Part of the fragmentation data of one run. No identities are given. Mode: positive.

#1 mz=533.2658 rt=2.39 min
129.0970 (112), 145.0536 (297), 169.0877 (133), 173.1195 (999), 183.1037 (114), 187.0994 (172), 201.1129 (653), 203.1290 (204), 213.1117 (201), 216.1222 (163), 226.1056 (172), 244.1173 (491), 245.1186 (98), 290.1547 (114), 313.1346 (422), 327.1486 (122), 331.1451 (259), 426.2133 (140)

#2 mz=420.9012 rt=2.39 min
101.0654 (125), 110.0651 (144), 120.0735 (128), 128.1009 (175), 129.0954 (794), 140.0621 (137), 147.1046 (238), 159.1033 (138), 169.0901 (124), 173.1187 (999), 174.1217 (152), 184.0991 (136), 203.0871 (147), 216.1245 (231), 248.1477 (250), 254.1352 (276), 358.1936 (168), 359.1709 (245)

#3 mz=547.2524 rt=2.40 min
129.0962 (136), 130.0790 (105), 136.0688 (407), 157.1253 (999), 158.1293 (113), 185.1194 (566), 186.1214 (139), 193.0868 (113), 221.0797 (96), 256.1536 (287), 258.1309 (260), 276.1433 (108), 279.0827 (140), 336.1032 (127), 375.2056 (140), 393.1216 (146), 464.1875 (116), 490.2260 (146)

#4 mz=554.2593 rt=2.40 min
129.0958 (278), 136.0688 (393), 143.0731 (361), 147.1043 (166), 157.1250 (999), 158.1262 (150), 185.1196 (724), 193.0873 (131), 214.1063 (127), 221.0791 (187), 256.1512 (327), 258.1305 (178), 279.0826 (138), 327.1832 (178), 336.0996 (327), 375.2057 (161), 407.1351 (223), 435.1653 (136)

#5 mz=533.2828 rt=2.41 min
145.0580 (196), 173.1251 (999), 174.1279 (145), 187.1034 (220), 201.1193 (609), 203.1351 (174), 213.1188 (178), 216.1298 (145), 226.1147 (209), 244.1239 (633), 264.1287 (183), 290.1669 (133), 313.1439 (596), 314.1465 (140), 327.1598 (164), 331.1537 (414), 398.2320 (148), 426.2253 (206)

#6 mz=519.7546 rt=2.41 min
113.0690 (159), 120.0783 (404), 129.0630 (143), 129.0997 (999), 131.0795 (334), 133.0574 (167), 141.0625 (685), 142.0649 (194), 145.0593 (225), 153.0609 (250), 159.0722 (391), 170.0882 (171), 198.0839 (878), 199.0834 (173), 216.0930 (489), 232.0882 (272), 276.1667 (367), 374.2343 (163)

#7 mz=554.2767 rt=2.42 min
136.0724 (296), 143.0785 (236), 157.1307 (999), 158.1346 (97), 185.1246 (696), 186.1278 (104), 193.0919 (128), 200.0983 (99), 214.1158 (110), 221.0879 (96), 256.1605 (280), 258.1390 (183), 271.1342 (102), 276.1484 (166), 279.0948 (95), 336.1121 (218), 375.2164 (103), 407.1482 (180)

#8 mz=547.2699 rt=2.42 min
110.0683 (282), 129.0997 (466), 136.0738 (653), 147.1060 (258), 157.1299 (999), 185.1245 (786), 187.1052 (263), 193.0925 (601), 200.1046 (289), 216.1332 (246), 226.1147 (256), 256.1571 (388), 257.1201 (282), 258.1424 (402), 276.1471 (443), 279.0884 (246), 329.1522 (355), 336.1089 (426)

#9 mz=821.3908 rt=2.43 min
169.0941 (186), 187.1025 (149), 213.0857 (148), 259.0896 (193), 284.1159 (206), 342.1184 (999), 343.1258 (217), 360.1295 (185), 395.1424 (198), 399.1803 (173), 413.1580 (453), 426.3168 (163), 431.1646 (151), 470.2125 (165), 472.2639 (435), 473.2678 (181), 605.7996 (170), 640.3557 (195)

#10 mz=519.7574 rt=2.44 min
113.0695 (134), 120.0789 (378), 129.1002 (999), 131.0789 (336), 133.0586 (117), 141.0637 (728), 145.0584 (174), 153.0634 (163), 159.0744 (260), 198.0844 (773), 207.1098 (100), 214.0785 (98), 216.0945 (214), 232.0890 (164), 259.1356 (190), 276.1663 (314), 361.1448 (116), 374.2366 (165)

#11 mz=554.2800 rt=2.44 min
129.1000 (180), 136.0730 (448), 143.0801 (204), 148.0574 (134), 157.1313 (999), 158.1344 (130), 185.1258 (783), 187.1043 (129), 193.0944 (177), 221.0889 (201), 256.1612 (357), 258.1392 (277), 276.1512 (184), 279.0923 (188), 336.1104 (321), 375.2194 (149), 407.1500 (304), 455.2943 (126)

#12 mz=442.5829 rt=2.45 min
120.0791 (231), 129.1007 (999), 141.1013 (244), 143.0437 (245), 143.1154 (472), 157.1267 (319), 158.0909 (234), 168.0753 (286), 169.0960 (411), 175.1167 (642), 185.0521 (900), 185.1268 (230), 186.0857 (326), 230.0729 (309), 238.1154 (335), 271.1711 (283), 280.1243 (282), 298.1371 (368)

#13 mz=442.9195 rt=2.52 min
129.1001 (279), 130.0841 (136), 141.1001 (164), 147.1107 (174), 169.0943 (120), 169.1306 (141), 189.0839 (437), 197.1248 (187), 215.1358 (185), 217.0783 (719), 242.1090 (133), 248.1558 (332), 298.1346 (147), 316.1926 (108), 330.1608 (274), 344.1868 (999), 345.1899 (239), 441.2384 (315)

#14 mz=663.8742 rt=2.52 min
129.0999 (749), 147.1100 (586), 169.0937 (178), 171.1100 (209), 173.1250 (150), 242.1100 (197), 248.1575 (999), 249.1556 (185), 252.1316 (158), 266.1422 (207), 313.1468 (197), 383.1842 (149), 438.2229 (197), 474.3205 (152), 510.2527 (196), 622.0185 (273), 637.3535 (162), 663.8718 (984)

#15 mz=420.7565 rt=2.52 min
127.0848 (156), 129.0993 (157), 130.0838 (128), 147.1105 (304), 155.0793 (683), 187.0686 (264), 199.1767 (439), 200.1796 (107), 215.1354 (108), 218.1464 (317), 256.1238 (215), 284.1193 (999), 285.1222 (185), 300.1498 (198), 307.6751 (139), 331.2283 (164), 369.2065 (108), 397.2012 (194)

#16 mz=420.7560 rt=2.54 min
127.0836 (258), 129.0995 (258), 130.0831 (226), 147.1094 (277), 155.0782 (847), 159.0747 (181), 187.0685 (265), 199.1767 (584), 200.1353 (138), 218.1460 (346), 256.1258 (229), 284.1188 (999), 285.1228 (187), 300.1522 (129), 307.6725 (192), 331.2289 (125), 369.2046 (140), 397.2016 (171)

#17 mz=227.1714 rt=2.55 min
96.0792 (162), 97.0783 (101), 105.0690 (138), 111.0770 (108), 114.0887 (999), 114.1167 (108), 115.0915 (227), 116.9708 (101), 136.9308 (116), 138.0752 (105), 140.1069 (114), 145.9285 (140), 148.0861 (114), 151.0724 (100), 151.9988 (103), 156.0667 (106), 163.9415 (108), 181.9500 (140)

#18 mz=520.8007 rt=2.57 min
127.0853 (999), 129.1021 (332), 133.0864 (445), 147.1110 (250), 155.0792 (749), 173.1281 (337), 175.1170 (339), 177.1115 (265), 185.1077 (250), 197.1279 (329), 216.0997 (424), 217.0804 (308), 223.1525 (250), 242.1834 (253), 248.1588 (392), 298.1421 (308), 330.1647 (354), 413.2025 (503)

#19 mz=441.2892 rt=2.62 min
129.0994 (150), 131.1158 (140), 143.1161 (254), 147.1108 (267), 155.0800 (150), 166.0833 (114), 171.1104 (351), 172.1065 (270), 182.0901 (133), 200.0993 (289), 208.0947 (129), 226.1521 (181), 242.1465 (272), 244.1620 (999), 281.1583 (193), 284.1923 (218), 299.1670 (318), 313.1846 (108)

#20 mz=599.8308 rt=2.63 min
102.0538 (617), 120.0644 (553), 155.0798 (739), 169.1315 (430), 199.0676 (533), 217.0794 (999), 221.1229 (457), 233.1459 (828), 252.1305 (493), 284.1562 (440), 294.1764 (502), 330.1606 (488), 344.1887 (615), 413.1978 (476), 418.2104 (461), 427.2164 (673), 441.2407 (891), 510.2505 (562)

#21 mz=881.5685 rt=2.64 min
230.1073 (112), 238.0751 (114), 242.1462 (313), 244.1644 (267), 285.1458 (116), 299.1665 (205), 313.1837 (567), 357.2464 (155), 397.2713 (370), 412.2453 (405), 470.3275 (181), 525.3321 (435), 526.3306 (157), 539.3448 (168), 610.4138 (193), 638.4088 (166), 645.7249 (145), 881.5676 (999)

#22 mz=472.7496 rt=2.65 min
120.0748 (200), 143.1121 (299), 158.0871 (121), 169.1256 (602), 175.1109 (323), 197.1191 (289), 215.1043 (229), 230.1189 (227), 231.1024 (293), 232.1304 (198), 242.1398 (252), 245.1214 (124), 248.1291 (157), 314.1668 (125), 322.2352 (121), 331.1938 (149), 428.2424 (999), 429.2430 (218)

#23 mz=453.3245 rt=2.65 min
114.0867 (685), 120.0774 (174), 129.0965 (129), 209.1554 (719), 210.1415 (107), 210.1605 (258), 226.1823 (307), 227.1664 (224), 228.1493 (308), 229.1522 (131), 321.2503 (144), 322.2339 (953), 323.2359 (108), 339.2606 (168), 340.2443 (209), 435.3151 (657), 436.3190 (270), 453.3228 (999)

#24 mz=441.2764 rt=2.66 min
127.0422 (321), 129.0972 (610), 130.0817 (622), 144.0710 (339), 147.1053 (646), 172.0645 (890), 173.1208 (747), 185.1204 (353), 201.1144 (662), 215.1300 (370), 223.0987 (714), 244.1540 (455), 260.1837 (601), 268.1172 (500), 272.1450 (999), 331.2194 (323), 343.1824 (433), 402.2516 (504)

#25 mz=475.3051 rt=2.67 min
101.0659 (216), 110.0648 (147), 120.0755 (223), 129.0981 (173), 169.1244 (369), 171.1026 (183), 175.1103 (236), 197.1197 (296), 199.0952 (160), 215.1427 (159), 230.1199 (174), 232.1308 (244), 242.1393 (249), 276.1259 (179), 411.2174 (201), 428.2412 (525), 429.2437 (186), 475.3051 (999)

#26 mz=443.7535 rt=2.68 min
127.0424 (401), 129.0962 (413), 130.0808 (368), 143.0747 (188), 143.1084 (241), 144.0713 (245), 147.1061 (511), 172.0643 (354), 173.1204 (464), 201.1150 (999), 202.1160 (260), 223.1004 (245), 240.1238 (288), 260.1862 (387), 272.1492 (638), 331.2201 (187), 343.1810 (376), 402.2554 (187)

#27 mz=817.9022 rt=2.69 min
110.0679 (187), 169.0898 (325), 181.0910 (235), 183.1433 (306), 211.1344 (209), 213.0785 (249), 241.0736 (256), 279.1243 (208), 282.1695 (407), 285.0118 (213), 316.0984 (349), 342.1149 (999), 360.1241 (279), 413.1484 (573), 431.1602 (298), 444.2256 (596), 528.2059 (277), 612.3084 (322)

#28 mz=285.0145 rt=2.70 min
92.0469 (213), 108.0417 (999), 109.0448 (48), 130.0128 (122), 132.0100 (40), 156.0075 (864), 157.0093 (63), 158.0028 (26), 184.0692 (26)

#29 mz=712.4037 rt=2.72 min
120.0771 (260), 136.0716 (172), 155.0767 (265), 177.0963 (124), 187.1380 (429), 199.1734 (105), 205.0906 (117), 215.1318 (270), 243.1240 (106), 280.1223 (128), 284.1160 (834), 285.0168 (110), 285.1187 (156), 369.2012 (164), 397.1956 (426), 486.2408 (999), 487.2446 (235), 500.1989 (141)

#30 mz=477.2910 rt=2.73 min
127.0821 (115), 129.0982 (179), 147.1081 (149), 155.0767 (653), 199.1739 (999), 200.1771 (129), 218.1432 (268), 227.1686 (426), 256.1209 (174), 284.1158 (944), 285.1179 (181), 300.1439 (103), 307.6697 (102), 331.2220 (109), 369.2002 (188), 397.1955 (287), 440.2365 (103), 468.2282 (126)

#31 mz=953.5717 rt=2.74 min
155.0768 (140), 156.0072 (155), 227.1682 (205), 284.1152 (222), 285.0086 (168), 286.0164 (101), 331.2217 (111), 340.2466 (125), 384.1515 (97), 397.1956 (299), 468.2274 (176), 505.5600 (103), 596.3214 (127), 614.3299 (960), 615.3364 (326), 616.3239 (105), 727.4140 (155), 953.5693 (999)

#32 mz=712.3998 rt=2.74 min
110.0718 (213), 120.0761 (200), 127.0815 (242), 129.0995 (260), 155.0748 (257), 175.1151 (191), 201.1138 (262), 227.0973 (193), 246.1460 (193), 256.1203 (285), 284.1157 (882), 285.0091 (328), 355.1954 (221), 369.1992 (308), 397.1922 (633), 398.1934 (232), 486.2402 (999), 487.2502 (219)

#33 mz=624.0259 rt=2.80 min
393.9662 (28), 413.9713 (20), 455.9824 (24), 475.9870 (27), 477.9824 (49), 539.9985 (119), 558.0090 (36), 622.0223 (999)

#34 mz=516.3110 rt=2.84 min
102.0658 (571), 124.0811 (519), 133.0853 (705), 146.0947 (337), 164.8638 (210), 166.0863 (279), 167.0558 (191), 177.1123 (999), 199.1803 (205), 212.0989 (344), 233.0701 (241), 245.0696 (210), 245.0974 (196), 296.1366 (191), 313.1701 (232), 513.2672 (361), 513.7682 (358), 514.2789 (263)

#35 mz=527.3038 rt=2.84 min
129.1021 (240), 131.0673 (343), 133.0840 (999), 144.0774 (380), 166.0876 (221), 177.1101 (361), 181.0835 (234), 183.1491 (201), 185.0540 (205), 188.1051 (212), 221.1364 (376), 227.0561 (385), 245.0742 (230), 254.1513 (221), 267.1641 (297), 283.1721 (240), 353.1887 (212), 419.2261 (212)

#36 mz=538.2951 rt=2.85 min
102.0667 (147), 124.0820 (72), 133.0859 (233), 144.0756 (95), 155.0938 (82), 173.1275 (144), 177.1113 (115), 203.1390 (65), 229.1505 (89), 239.1485 (97), 251.1279 (93), 284.1222 (156), 293.1334 (70), 352.2330 (136), 482.3432 (70), 535.2917 (66), 535.7829 (83), 538.2954 (999)

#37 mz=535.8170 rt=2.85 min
102.0658 (230), 110.0723 (238), 120.0803 (208), 124.0800 (506), 133.0851 (999), 146.0611 (180), 146.0978 (255), 166.0898 (298), 173.1296 (186), 177.1106 (400), 178.1124 (178), 183.1483 (167), 195.0979 (156), 201.1210 (236), 226.0781 (154), 229.1528 (287), 365.1902 (181), 488.2421 (203)

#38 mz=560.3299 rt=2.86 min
102.0668 (545), 111.0733 (125), 120.0776 (162), 124.0791 (304), 131.0662 (123), 133.0838 (999), 144.0747 (126), 146.0926 (193), 155.0959 (139), 166.0842 (187), 168.1031 (133), 177.1086 (644), 178.1139 (120), 188.1038 (153), 221.1365 (253), 261.1533 (134), 557.2941 (156), 557.7797 (196)

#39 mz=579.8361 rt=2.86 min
102.0643 (303), 124.0792 (432), 131.0680 (170), 133.0839 (999), 134.0879 (170), 144.0745 (678), 155.0962 (426), 159.0967 (169), 166.0886 (418), 175.0927 (145), 177.1107 (883), 188.0993 (190), 217.1387 (149), 221.1364 (234), 261.1541 (173), 263.1267 (172), 367.1746 (149), 391.1907 (151)

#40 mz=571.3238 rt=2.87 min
110.0706 (318), 120.0793 (380), 133.0845 (999), 146.0907 (198), 155.0954 (427), 166.0867 (318), 175.0937 (243), 177.1093 (749), 183.1444 (192), 211.0874 (211), 213.1594 (282), 216.1336 (273), 221.1337 (639), 244.1651 (254), 247.1268 (207), 263.0826 (192), 330.1280 (280), 331.1668 (211)

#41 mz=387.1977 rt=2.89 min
114.0903 (174), 123.0415 (191), 125.0199 (140), 129.1021 (149), 138.0623 (177), 179.0626 (137), 179.1035 (180), 181.0814 (473), 183.0619 (520), 195.0978 (290), 197.0771 (228), 198.1171 (155), 200.1386 (151), 253.1377 (157), 255.1203 (999), 255.1603 (160), 256.1263 (285), 387.1970 (448)

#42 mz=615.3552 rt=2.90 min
102.0688 (379), 124.0788 (342), 133.0849 (999), 134.0859 (209), 144.0766 (425), 146.0921 (162), 155.0990 (325), 166.0872 (212), 173.1295 (188), 175.0984 (183), 177.1125 (751), 201.1200 (225), 215.0878 (240), 309.1630 (156), 329.1865 (191), 359.1579 (221), 569.3077 (184), 574.2957 (160)

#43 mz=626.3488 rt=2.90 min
102.0653 (59), 124.0789 (69), 133.0860 (88), 177.1106 (79), 457.9859 (37), 476.9941 (40), 477.9841 (38), 478.9871 (59), 540.0076 (49), 541.0051 (129), 542.0114 (65), 559.0159 (47), 560.0220 (38), 622.0277 (82), 623.0287 (999), 623.3297 (40), 624.0304 (394), 626.3468 (262)

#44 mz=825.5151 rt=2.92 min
155.0833 (81), 199.1818 (97), 227.1757 (243), 284.1267 (373), 285.1277 (55), 340.2624 (49), 369.2179 (118), 397.2101 (411), 398.2129 (85), 468.2484 (82), 486.2599 (999), 487.2627 (231), 488.2628 (51), 510.2979 (80), 599.3447 (153), 623.3768 (119), 624.3804 (59), 825.5134 (124)

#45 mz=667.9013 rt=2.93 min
102.0672 (444), 124.0798 (229), 132.0796 (161), 133.0873 (999), 134.0893 (195), 144.0760 (666), 146.0950 (216), 155.1002 (279), 166.0903 (205), 166.1218 (148), 175.1002 (158), 177.1138 (902), 188.1055 (183), 318.1140 (203), 339.1750 (181), 369.1918 (165), 381.1112 (166), 622.0350 (464)

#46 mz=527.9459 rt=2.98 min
102.0630 (274), 111.0639 (155), 123.0364 (185), 124.0745 (505), 131.0620 (223), 133.0805 (999), 144.0711 (489), 145.0549 (165), 146.0878 (305), 166.0807 (215), 177.1050 (717), 221.1282 (438), 233.0618 (145), 255.1050 (212), 349.1699 (325), 393.1937 (208), 437.2144 (168), 523.2520 (151)

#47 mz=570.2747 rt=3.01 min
102.0573 (181), 124.0681 (284), 129.0896 (97), 131.0560 (64), 133.0718 (999), 144.0613 (399), 146.0778 (121), 155.0817 (109), 166.0722 (309), 175.0774 (66), 177.0937 (360), 178.0968 (61), 188.0848 (169), 221.1160 (110), 349.1479 (61), 437.1899 (85), 481.2109 (57), 525.2330 (79)

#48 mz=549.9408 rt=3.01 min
102.0569 (613), 105.0311 (134), 133.0484 (127), 133.0727 (999), 146.0785 (264), 159.0851 (172), 174.0611 (130), 177.0948 (777), 188.0849 (196), 189.0100 (172), 225.1334 (130), 229.0483 (137), 251.0998 (161), 262.0976 (134), 281.1023 (183), 288.1172 (154), 322.1119 (124), 359.8049 (132)

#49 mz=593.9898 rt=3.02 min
102.0615 (611), 124.0735 (368), 131.0624 (89), 133.0785 (999), 134.0826 (138), 144.0690 (406), 146.0616 (67), 146.0842 (144), 155.0897 (214), 166.0790 (133), 177.1025 (539), 178.1053 (93), 188.0921 (81), 218.0880 (62), 343.1455 (596), 344.1503 (273), 591.2816 (80), 592.2859 (124)

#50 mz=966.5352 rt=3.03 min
201.1118 (421), 244.1519 (999), 296.1804 (874), 313.1714 (411), 314.1902 (551), 315.1912 (281), 325.1636 (283), 357.2281 (391), 385.2245 (606), 453.2196 (444), 470.3101 (321), 513.2710 (306), 524.2559 (312), 623.3186 (317), 627.3068 (346), 726.3719 (284), 736.3903 (339), 839.4494 (260)

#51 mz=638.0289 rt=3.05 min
89.0575 (66), 102.0640 (346), 111.0721 (54), 124.0765 (344), 131.0629 (52), 133.0823 (999), 134.0838 (127), 137.0593 (91), 144.0736 (263), 146.0902 (285), 155.0951 (234), 166.0877 (109), 174.0660 (56), 175.0921 (78), 177.1064 (621), 188.0968 (111), 199.1192 (87), 221.1309 (148)

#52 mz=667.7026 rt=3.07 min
102.0612 (375), 124.0749 (311), 131.0634 (90), 133.0792 (999), 134.0834 (87), 144.0688 (194), 146.0866 (193), 152.0577 (64), 155.0905 (111), 166.0828 (148), 168.0984 (142), 177.1030 (507), 188.0932 (88), 199.1153 (73), 219.1123 (75), 221.1303 (109), 265.1452 (71), 622.0001 (164)

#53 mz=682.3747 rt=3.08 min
102.0629 (525), 111.0672 (153), 117.0857 (114), 124.0755 (374), 133.0792 (999), 144.0700 (158), 146.0865 (260), 155.0910 (169), 166.0814 (157), 168.0959 (244), 175.0865 (101), 177.1030 (634), 188.0943 (319), 221.1278 (185), 232.1180 (110), 353.1754 (108), 383.1864 (105), 385.1653 (185)

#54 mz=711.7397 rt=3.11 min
102.0636 (275), 113.0578 (145), 124.0776 (171), 129.0964 (190), 133.0817 (999), 144.0718 (291), 146.0900 (270), 155.0912 (237), 155.1771 (115), 166.0851 (190), 168.1021 (165), 177.1066 (394), 178.1079 (118), 183.1436 (132), 210.1069 (165), 221.1287 (201), 265.1537 (131), 351.1649 (151)

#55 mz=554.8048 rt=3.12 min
102.0642 (424), 115.0703 (98), 124.0765 (313), 131.0634 (91), 133.0818 (999), 134.0833 (68), 144.0735 (173), 146.0893 (292), 155.0945 (105), 166.0851 (95), 168.1013 (101), 177.1064 (517), 178.1118 (77), 188.0956 (88), 221.1313 (70), 265.1578 (73), 393.1965 (104), 419.2073 (79)

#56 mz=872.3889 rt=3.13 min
127.0831 (185), 143.1140 (381), 175.0852 (308), 175.1130 (272), 203.0790 (448), 260.0992 (999), 261.1029 (166), 302.1440 (119), 304.1512 (163), 345.1862 (521), 373.1792 (450), 451.2184 (150), 476.2163 (119), 504.2178 (112), 564.2967 (240), 679.3210 (122), 793.3605 (223), 872.3885 (175)

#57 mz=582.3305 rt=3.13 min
102.0642 (652), 120.0775 (256), 124.0767 (359), 127.0825 (168), 131.0634 (129), 133.0821 (999), 144.0721 (350), 146.0890 (329), 155.0963 (130), 166.0843 (212), 175.0873 (193), 177.1072 (716), 184.0684 (202), 188.0982 (168), 202.0758 (237), 210.1081 (173), 221.1327 (147), 230.0706 (129)

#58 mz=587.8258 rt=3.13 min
102.0642 (400), 124.0771 (356), 131.0644 (76), 133.0815 (999), 134.0856 (92), 144.0726 (200), 146.0894 (197), 155.0944 (176), 166.0850 (153), 168.1006 (103), 175.0905 (60), 177.1065 (506), 178.1100 (70), 188.0986 (100), 210.1086 (79), 221.1328 (122), 349.1679 (48), 569.2985 (43)

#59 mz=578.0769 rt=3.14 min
102.0641 (353), 120.0758 (104), 124.0773 (227), 131.0664 (90), 133.0821 (999), 134.0865 (78), 144.0722 (233), 146.0901 (136), 152.0550 (61), 155.0940 (147), 175.1109 (63), 177.1065 (290), 188.0944 (61), 199.1208 (63), 221.1302 (111), 325.1515 (92), 327.1664 (69), 349.1733 (76)

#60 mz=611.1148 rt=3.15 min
102.0671 (446), 117.0903 (52), 124.0800 (339), 131.0688 (94), 133.0854 (999), 134.0879 (72), 144.0768 (154), 146.0924 (237), 147.0378 (49), 155.0980 (306), 166.0892 (160), 168.1061 (77), 175.0963 (56), 177.1118 (505), 188.1006 (61), 196.0859 (64), 210.1149 (63), 221.1376 (125)

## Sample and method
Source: Homo sapiens
Instrument: maXis
Method: organic extract, maXis
Material: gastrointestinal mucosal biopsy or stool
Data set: Human dataset
